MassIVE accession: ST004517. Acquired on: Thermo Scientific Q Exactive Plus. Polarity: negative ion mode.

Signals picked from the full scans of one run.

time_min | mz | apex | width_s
10.15 | 579.302 | 1.5e5 | 11
10.15 | 421.060 | 1.4e5 | 4
10.15 | 515.267 | 1.1e5 | 3
10.16 | 190.929 | 3.8e5 | 239
10.16 | 409.190 | 3.4e5 | 8
10.16 | 450.297 | 2.7e5 | 4
10.16 | 393.196 | 2.2e5 | 8
10.17 | 281.088 | 2.4e5 | 4
10.17 | 485.269 | 2.3e5 | 3
10.17 | 341.197 | 1.2e5 | 6
10.18 | 225.113 | 1.1e5 | 7
10.19 | 551.269 | 9.7e4 | 4
10.20 | 509.269 | 1.0e6 | 3
10.20 | 411.239 | 9.2e5 | 3
10.20 | 418.227 | 6.1e5 | 11
10.20 | 179.108 | 3.6e5 | 4
10.20 | 633.293 | 2.3e5 | 4
10.20 | 223.098 | 1.8e5 | 4
10.20 | 366.175 | 1.3e5 | 3
10.20 | 428.229 | 1.3e5 | 3
10.20 | 385.187 | 1.0e5 | 6
10.22 | 959.508 | 3.6e5 | 3
10.23 | 413.201 | 1.0e5 | 4
10.24 | 565.284 | 2.1e5 | 5
10.25 | 381.229 | 2.9e5 | 6
10.25 | 513.344 | 1.9e5 | 6
10.26 | 373.187 | 3.2e5 | 4
10.27 | 450.298 | 3.8e5 | 3
10.27 | 501.210 | 1.1e5 | 3
10.28 | 567.300 | 1.2e5 | 7
10.29 | 146.966 | 5.5e5 | 3
10.30 | 631.277 | 1.8e5 | 3
10.30 | 501.171 | 1.0e5 | 3
10.31 | 1003.536 | 2.9e5 | 3
10.32 | 421.260 | 3.7e5 | 4
10.32 | 467.265 | 2.7e5 | 4
10.32 | 485.185 | 1.7e5 | 4
10.35 | 498.290 | 5.9e5 | 3
10.35 | 535.376 | 1.9e5 | 3
10.36 | 633.293 | 3.5e5 | 3
10.38 | 431.138 | 1.0e5 | 4
10.39 | 146.966 | 5.6e5 | 5
10.40 | 1047.564 | 2.7e5 | 3
10.40 | 272.130 | 1.3e5 | 4
10.41 | 624.339 | 9.5e4 | 3
10.42 | 485.222 | 6.2e5 | 3
10.42 | 146.966 | 5.5e5 | 3
10.42 | 381.228 | 2.3e5 | 4
10.42 | 484.274 | 1.6e5 | 3
10.43 | 251.129 | 5.2e5 | 3
10.43 | 347.244 | 1.2e5 | 3
10.43 | 448.238 | 1.2e5 | 12
10.43 | 247.095 | 1.1e5 | 3
10.43 | 181.124 | 1.1e5 | 4
10.44 | 497.312 | 1.1e5 | 4
10.46 | 660.343 | 6.2e5 | 3
10.46 | 223.098 | 2.0e5 | 4
10.46 | 179.108 | 9.4e4 | 4
10.47 | 343.213 | 3.9e5 | 4
10.47 | 1091.571 | 2.2e5 | 4
10.48 | 429.195 | 1.1e5 | 4
10.49 | 214.880 | 1.2e5 | 86
10.49 | 607.314 | 3.5e5 | 8
10.49 | 731.386 | 1.4e5 | 3
10.50 | 426.196 | 3.5e5 | 4
10.51 | 492.297 | 1.2e5 | 5
10.52 | 534.308 | 1.5e5 | 4
10.52 | 430.227 | 1.3e5 | 7
10.52 | 273.117 | 9.4e4 | 4
10.52 | 498.290 | 3.2e5 | 3
10.53 | 329.234 | 1.5e5 | 4
10.53 | 268.117 | 1.4e5 | 4
10.54 | 392.212 | 2.6e5 | 4
10.55 | 626.355 | 5.0e5 | 3
10.56 | 1135.598 | 1.8e5 | 4
10.56 | 529.339 | 1.5e5 | 3
10.56 | 511.285 | 1.2e5 | 3
10.57 | 415.216 | 1.1e5 | 4
10.58 | 146.966 | 6.5e5 | 5
10.58 | 450.298 | 1.3e5 | 5
10.60 | 487.237 | 7.3e5 | 3
10.60 | 405.265 | 4.5e5 | 4
10.60 | 473.253 | 1.3e5 | 4
10.61 | 271.061 | 7.8e5 | 4
10.62 | 485.222 | 3.8e5 | 4
10.62 | 1179.625 | 1.3e5 | 3
10.63 | 432.243 | 9.6e4 | 4
10.64 | 441.203 | 1.3e5 | 4
10.64 | 643.370 | 1.1e5 | 3
10.64 | 531.300 | 1.1e5 | 4
10.64 | 499.328 | 9.3e4 | 3
10.66 | 373.169 | 1.5e5 | 6
10.66 | 391.180 | 1.5e5 | 10
10.67 | 379.213 | 7.0e5 | 3
10.67 | 101.981 | 2.2e5 | 89
10.67 | 492.297 | 1.2e5 | 6
10.68 | 146.966 | 9.3e5 | 6
10.68 | 485.185 | 4.0e5 | 4
10.68 | 539.099 | 1.4e5 | 3
10.68 | 345.228 | 1.3e5 | 4
